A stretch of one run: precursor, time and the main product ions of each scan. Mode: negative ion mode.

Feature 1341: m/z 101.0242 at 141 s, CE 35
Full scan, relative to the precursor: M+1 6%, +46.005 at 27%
m/z Height
51.1453 999
87.0755 961
99.2838 944
56.4647 926
57.1470 873

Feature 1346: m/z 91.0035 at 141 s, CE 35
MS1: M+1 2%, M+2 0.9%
m/z Height
67.5924 999
79.2626 937
76.5675 893
67.1550 881
70.8476 860
67.8816 859
61.7340 852
82.9796 836
75.4280 759

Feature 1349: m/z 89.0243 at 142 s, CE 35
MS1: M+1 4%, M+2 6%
m/z Height
89.0241 999
65.0021 201
73.0869 196
72.0590 193

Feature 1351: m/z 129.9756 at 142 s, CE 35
m/z Height
61.9881 999

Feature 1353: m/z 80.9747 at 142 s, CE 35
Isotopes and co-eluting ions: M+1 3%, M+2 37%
m/z Height
71.6655 999
74.8581 917
74.6296 909
54.4530 905
68.0855 892
56.2305 866
59.7579 829

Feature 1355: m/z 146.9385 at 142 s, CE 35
m/z Height
61.9881 999

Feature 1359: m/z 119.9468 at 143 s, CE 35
m/z Height
61.9881 999
51.4123 146
52.6060 138
52.1499 135
74.5121 135
57.4632 131
60.3325 124

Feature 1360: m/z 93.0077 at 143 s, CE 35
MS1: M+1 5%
m/z Height
91.1973 999
65.8473 973
63.7402 874
61.7357 867
68.4306 859
60.6977 799
64.0505 794

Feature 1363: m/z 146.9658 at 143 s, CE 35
m/z Height
61.9881 999

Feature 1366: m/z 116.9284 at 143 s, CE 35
m/z Height
99.9255 999
116.9282 675
73.0292 93

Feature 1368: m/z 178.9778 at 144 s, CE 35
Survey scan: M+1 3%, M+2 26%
m/z Height
90.9978 999
134.9876 776
80.0643 109
139.7624 103
82.5553 100
63.8499 96
58.3927 95

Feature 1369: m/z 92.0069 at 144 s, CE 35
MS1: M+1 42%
m/z Height
53.6315 999
50.7995 940
59.6337 914
66.9796 909
60.2683 875
56.1903 828
70.3372 819

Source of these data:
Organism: Vibrio cholerae
MS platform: Thermo Fusion Orbitrap
Sample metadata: strain: N16961 background; material: bacterial cells; method: rp neg; factor: mutanat; sample source: Bacterial origin
Project: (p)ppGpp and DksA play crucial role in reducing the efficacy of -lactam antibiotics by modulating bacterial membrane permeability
